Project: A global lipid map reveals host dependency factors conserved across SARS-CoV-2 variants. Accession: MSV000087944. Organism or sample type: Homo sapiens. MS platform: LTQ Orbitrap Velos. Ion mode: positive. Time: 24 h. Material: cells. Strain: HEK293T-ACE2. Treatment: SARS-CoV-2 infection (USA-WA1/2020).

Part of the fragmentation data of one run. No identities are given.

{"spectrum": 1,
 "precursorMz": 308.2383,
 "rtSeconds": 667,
 "ions": {"129.0735": 179,"171.1209": 133,"176.1109": 85,"290.1761": 81,"308.2389": 9999}}

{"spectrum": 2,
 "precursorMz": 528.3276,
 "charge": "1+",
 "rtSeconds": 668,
 "ions": {"121.0651": 536,"131.0220": 9052,"147.0791": 455,"197.0280": 3335,"207.1135": 1256,"209.0648": 9999,"223.0618": 1012,"225.0824": 6645,"251.0821": 4152,"287.1553": 408,"301.1305": 5146,"303.1582": 420,"327.2124": 715,"329.1945": 2690,"355.1977": 902,"393.0467": 426,"404.4249": 462,"405.2125": 8754,"433.3156": 546,"509.4558": 470,"510.4231": 733,"519.3868": 3515}}

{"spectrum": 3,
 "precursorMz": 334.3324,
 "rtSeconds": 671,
 "ions": {"285.3037": 9999}}

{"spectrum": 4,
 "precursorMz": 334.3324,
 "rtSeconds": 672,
 "ions": {"137.0891": 983,"156.1701": 987,"163.1926": 564,"166.9770": 632,"182.2195": 579,"208.2005": 524,"210.1902": 504,"222.2342": 1672,"236.2975": 510,"237.9138": 1326,"240.1804": 986,"250.2087": 554,"257.1044": 824,"264.1538": 1241,"271.2062": 776,"273.2525": 705,"289.2987": 1897,"290.2526": 649,"292.2797": 1229,"299.3278": 674,"316.2905": 4455,"317.3083": 9999}}

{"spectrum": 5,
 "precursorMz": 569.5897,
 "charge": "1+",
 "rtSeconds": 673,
 "ions": {"225.2133": 416,"253.2197": 463,"284.2555": 4228,"285.2683": 9999,"402.2014": 748,"423.3906": 407,"495.3518": 414,"509.2804": 884,"511.4468": 770,"517.5222": 539,"533.4989": 1130,"534.7767": 431,"551.3845": 8847,"552.3489": 3103}}

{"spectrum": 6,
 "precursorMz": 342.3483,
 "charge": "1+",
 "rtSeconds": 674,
 "ions": {"123.1347": 727,"133.0008": 603,"137.1649": 515,"185.1179": 763,"198.1577": 983,"204.2550": 603,"212.1702": 803,"218.2081": 712,"232.1262": 676,"241.1851": 732,"272.2901": 690,"276.2184": 493,"282.0858": 2326,"285.9122": 806,"292.3398": 885,"296.2828": 524,"297.2955": 1537,"300.0424": 1747,"306.3008": 1116,"308.3127": 1039,"324.2827": 9999,"325.2748": 4213}}

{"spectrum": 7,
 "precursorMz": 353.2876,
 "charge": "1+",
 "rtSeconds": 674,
 "ions": {"81.0461": 1235,"109.0861": 3642,"111.1261": 1878,"123.0333": 3535,"137.0404": 2416,"149.0879": 1166,"151.1089": 3186,"165.2120": 1950,"177.1631": 1589,"179.1237": 1170,"191.2010": 2079,"193.1694": 2444,"207.1437": 1494,"229.2608": 1072,"257.1839": 1271,"265.2836": 2246,"283.1937": 1086,"301.3336": 1260,"303.2650": 6078,"317.3390": 2080,"334.3521": 1110,"335.2941": 9999}}

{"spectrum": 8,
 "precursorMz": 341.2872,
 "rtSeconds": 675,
 "ions": {"81.0593": 1280,"97.1172": 3330,"111.0569": 2351,"115.1483": 865,"118.9888": 997,"123.1017": 2802,"125.1398": 1456,"137.1566": 1012,"161.1993": 882,"189.1792": 1049,"193.2339": 1005,"197.1593": 1788,"217.1388": 946,"231.2636": 1042,"239.2077": 1235,"243.1942": 1229,"245.2425": 1399,"271.2947": 1349,"285.2747": 1479,"299.1299": 1587,"323.2292": 9999,"324.2762": 1256}}

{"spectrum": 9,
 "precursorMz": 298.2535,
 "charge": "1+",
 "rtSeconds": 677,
 "ions": {"297.2443": 1109,"297.2802": 7738,"298.0807": 271,"298.1621": 543,"298.2046": 57,"298.2270": 147,"298.2552": 9999,"298.2844": 3186,"298.3171": 76}}

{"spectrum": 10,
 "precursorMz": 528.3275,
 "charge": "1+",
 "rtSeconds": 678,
 "ions": {"120.9963": 807,"131.0201": 9999,"197.0396": 4692,"207.0878": 1590,"209.0739": 1237,"223.0643": 943,"225.0759": 5532,"251.0903": 5502,"287.0866": 621,"301.1111": 6640,"303.1758": 682,"327.1816": 658,"329.1657": 1234,"355.1746": 917,"405.1811": 6235,"509.4064": 1376,"510.3993": 1593}}

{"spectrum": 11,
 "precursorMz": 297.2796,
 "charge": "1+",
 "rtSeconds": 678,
 "ions": {"296.2136": 65,"296.2388": 2944,"296.2978": 117,"297.0678": 61,"297.2190": 142,"297.2458": 525,"297.2803": 9999,"297.3404": 96}}

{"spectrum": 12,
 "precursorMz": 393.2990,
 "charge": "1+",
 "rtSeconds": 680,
 "ions": {"100.1000": 1328,"101.0661": 678,"123.1192": 751,"151.1424": 765,"161.1069": 810,"231.0765": 6713,"233.1501": 5746,"264.9797": 554,"277.3404": 464,"293.1958": 662,"294.2554": 860,"305.2399": 537,"309.1058": 654,"327.2924": 2859,"333.2773": 917,"335.2366": 887,"337.2008": 637,"347.2954": 716,"351.4306": 603,"357.3602": 1257,"365.3271": 499,"375.2498": 9999}}

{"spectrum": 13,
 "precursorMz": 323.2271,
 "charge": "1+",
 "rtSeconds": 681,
 "ions": {"322.1642": 135,"322.2544": 5195,"322.3076": 1064,"323.0809": 77,"323.1578": 167,"323.1710": 73,"323.1888": 124,"323.2271": 9999,"323.2575": 1116,"323.3096": 358}}

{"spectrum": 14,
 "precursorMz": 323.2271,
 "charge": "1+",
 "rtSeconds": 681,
 "ions": {"121.1140": 529,"123.0418": 1204,"139.1196": 539,"177.1906": 527,"179.1280": 784,"181.1982": 801,"191.1405": 612,"193.1735": 976,"209.1418": 842,"213.0625": 875,"223.1288": 591,"227.2847": 570,"235.1819": 945,"259.1994": 622,"263.1122": 1008,"265.1239": 1600,"277.1398": 1031,"279.2103": 871,"281.2035": 1072,"287.2385": 797,"291.2675": 506,"305.1481": 9999}}

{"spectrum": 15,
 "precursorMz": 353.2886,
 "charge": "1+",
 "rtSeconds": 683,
 "ions": {"95.1085": 2099,"109.0553": 3457,"111.1193": 1483,"123.0524": 3200,"135.0850": 980,"137.0374": 2232,"149.0905": 970,"151.1354": 3164,"163.1164": 1180,"165.1354": 1889,"177.1894": 1246,"191.1255": 1080,"193.1712": 2152,"207.0872": 963,"229.1341": 1108,"233.2280": 1193,"265.2025": 1500,"293.1808": 1334,"303.3395": 4438,"317.2838": 2165,"334.3919": 1633,"335.2737": 9999}}

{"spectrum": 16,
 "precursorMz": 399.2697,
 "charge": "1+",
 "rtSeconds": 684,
 "ions": {"185.1036": 2035,"213.0797": 536,"232.0770": 408,"253.1340": 454,"267.1591": 2484,"279.1392": 725,"317.1843": 9999,"333.1909": 511,"381.2682": 2881}}

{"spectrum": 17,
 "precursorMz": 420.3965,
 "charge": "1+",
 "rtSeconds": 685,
 "ions": {"193.1441": 1256,"251.2704": 465,"253.2069": 790,"282.1481": 494,"314.2999": 446,"323.2108": 1345,"324.3203": 1357,"325.2650": 583,"333.2718": 472,"338.2749": 452,"346.3222": 529,"360.3853": 510,"374.3568": 711,"375.3967": 834,"376.3235": 707,"378.3994": 476,"384.2296": 716,"385.2709": 695,"388.4279": 762,"392.3408": 572,"402.3125": 9999,"403.3141": 9213}}

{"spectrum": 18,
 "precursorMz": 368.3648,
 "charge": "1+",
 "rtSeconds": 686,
 "ions": {"180.1447": 580,"187.1745": 1056,"197.1129": 582,"202.1151": 575,"209.1431": 675,"222.1877": 606,"238.2680": 625,"241.2617": 621,"244.1330": 1742,"258.2620": 603,"269.1293": 5952,"284.2798": 582,"303.1529": 568,"307.2243": 572,"308.2335": 6689,"312.2038": 793,"326.2715": 606,"327.1846": 817,"334.3235": 510,"340.3928": 754,"350.2466": 9999,"351.3336": 2005}}

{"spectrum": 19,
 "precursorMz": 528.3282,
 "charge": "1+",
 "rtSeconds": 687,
 "ions": {"121.0803": 791,"131.0206": 9999,"197.0728": 3415,"207.0876": 1277,"209.0867": 1129,"223.0383": 804,"225.1028": 5761,"251.1028": 4868,"301.2081": 5776,"303.2484": 628,"327.2471": 594,"329.2555": 680,"355.2186": 646,"361.1733": 595,"405.2010": 4804,"433.3563": 487,"466.4556": 866,"470.4653": 616,"496.4330": 512,"509.5075": 1612,"510.3802": 3718,"511.2588": 559}}

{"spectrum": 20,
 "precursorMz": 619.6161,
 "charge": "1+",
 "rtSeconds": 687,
 "ions": {"310.3636": 617,"475.4828": 433,"487.3479": 555,"501.3966": 543,"503.5780": 440,"505.4397": 493,"513.4392": 404,"515.5059": 400,"529.4675": 411,"531.3298": 1688,"541.4044": 493,"545.5033": 765,"557.5684": 2156,"559.4397": 3525,"561.3335": 788,"583.5081": 1136,"587.4486": 455,"601.4838": 9999,"602.4786": 1673}}

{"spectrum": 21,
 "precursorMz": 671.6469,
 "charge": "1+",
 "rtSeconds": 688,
 "ions": {"310.2460": 986,"323.1869": 1002,"325.1968": 663,"362.3896": 2470,"473.2177": 664,"504.2780": 780,"509.5025": 705,"539.4203": 827,"565.3954": 800,"571.4191": 635,"583.4276": 1780,"589.4110": 786,"590.4352": 716,"609.6539": 876,"611.4667": 1637,"613.4874": 1377,"625.6613": 975,"627.4716": 762,"635.6276": 1678,"639.4674": 774,"653.4674": 9999,"654.4471": 2786}}

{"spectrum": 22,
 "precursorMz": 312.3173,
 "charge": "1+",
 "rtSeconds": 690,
 "ions": {"72.0127": 2869,"114.1464": 3724,"115.1065": 2184,"128.0651": 5072,"129.0742": 3558,"142.0822": 7013,"143.0833": 4114,"156.0989": 5858,"157.1006": 4658,"170.1503": 4458,"185.1692": 3784,"198.1543": 2918,"199.2354": 4625,"212.2531": 2698,"213.1578": 4528,"226.2351": 2918,"227.2375": 4341,"241.2458": 5746,"248.2608": 9999,"255.2421": 7109,"266.2401": 5417,"269.3144": 2408}}

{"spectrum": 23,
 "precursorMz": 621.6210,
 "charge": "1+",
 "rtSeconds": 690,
 "ions": {"315.1455": 959,"377.2182": 506,"405.3917": 483,"422.1955": 808,"457.3545": 620,"461.5342": 807,"491.4370": 678,"497.2059": 786,"498.2401": 980,"525.5317": 625,"547.4090": 1068,"555.3788": 488,"556.4489": 476,"559.4762": 1203,"561.4293": 3305,"568.4508": 500,"575.5167": 552,"576.3224": 596,"577.5214": 842,"585.4634": 1654,"603.4666": 9999,"604.4777": 2175}}

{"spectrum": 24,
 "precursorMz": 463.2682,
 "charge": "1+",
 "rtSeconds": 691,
 "ions": {"301.0928": 9999,"351.1031": 2636,"444.3511": 1012,"445.3434": 2199}}

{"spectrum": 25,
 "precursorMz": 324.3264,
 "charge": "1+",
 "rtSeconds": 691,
 "ions": {"242.2491": 2597,"324.3276": 9999}}

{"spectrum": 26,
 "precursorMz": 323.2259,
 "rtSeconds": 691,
 "ions": {"322.1645": 171,"322.2542": 8041,"322.3105": 446,"323.0792": 92,"323.1564": 250,"323.1704": 76,"323.1891": 155,"323.1994": 182,"323.2269": 9999,"323.2579": 1617,"323.3027": 89,"323.3121": 76,"323.3438": 59}}

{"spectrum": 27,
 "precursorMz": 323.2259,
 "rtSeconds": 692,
 "ions": {"123.0686": 1174,"137.1682": 655,"149.1649": 818,"153.1184": 600,"155.1194": 853,"165.0823": 812,"173.1401": 586,"179.1623": 527,"193.1624": 536,"207.1872": 648,"227.2277": 864,"235.1524": 842,"253.1669": 610,"262.1760": 685,"263.1570": 2123,"265.2972": 889,"267.2149": 626,"277.2753": 1833,"281.1648": 900,"287.2906": 1498,"295.2929": 586,"305.2360": 9999}}

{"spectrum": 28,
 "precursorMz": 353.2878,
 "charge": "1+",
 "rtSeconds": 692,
 "ions": {"81.0741": 882,"97.0891": 957,"109.1007": 2232,"123.0835": 3569,"125.0862": 976,"135.1303": 875,"137.0839": 1788,"149.1361": 1272,"151.1888": 2253,"163.1081": 1405,"165.1840": 1525,"179.1506": 1291,"193.1545": 1728,"211.1331": 1171,"219.2607": 995,"293.2401": 1349,"301.2394": 850,"303.3236": 3466,"307.2422": 867,"317.2743": 1996,"335.2673": 9999,"336.3102": 1108}}

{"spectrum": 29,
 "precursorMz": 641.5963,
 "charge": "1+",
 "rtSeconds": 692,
 "ions": {"267.0422": 497,"323.2559": 873,"455.2199": 1968,"473.3950": 589,"475.0383": 1105,"493.3219": 701,"509.2433": 1028,"511.2884": 664,"523.1552": 532,"525.3293": 657,"535.4214": 648,"536.3890": 626,"541.3412": 666,"553.3719": 1122,"565.5082": 679,"580.6498": 600,"581.5410": 1481,"583.4684": 1330,"605.4271": 881,"609.4643": 501,"623.4542": 9999,"624.4702": 1406}}

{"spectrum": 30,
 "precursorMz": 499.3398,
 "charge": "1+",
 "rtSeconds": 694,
 "ions": {"209.0463": 490,"237.1687": 526,"283.3203": 510,"309.1106": 1260,"332.3243": 3274,"333.3739": 1203,"367.2874": 741,"369.1937": 502,"379.3015": 849,"381.1690": 751,"383.2636": 677,"393.1683": 762,"407.3206": 521,"411.2548": 975,"433.2791": 710,"439.3452": 1780,"441.2353": 2064,"457.4121": 517,"463.3001": 732,"467.4882": 482,"481.3397": 9999,"482.2328": 1680}}
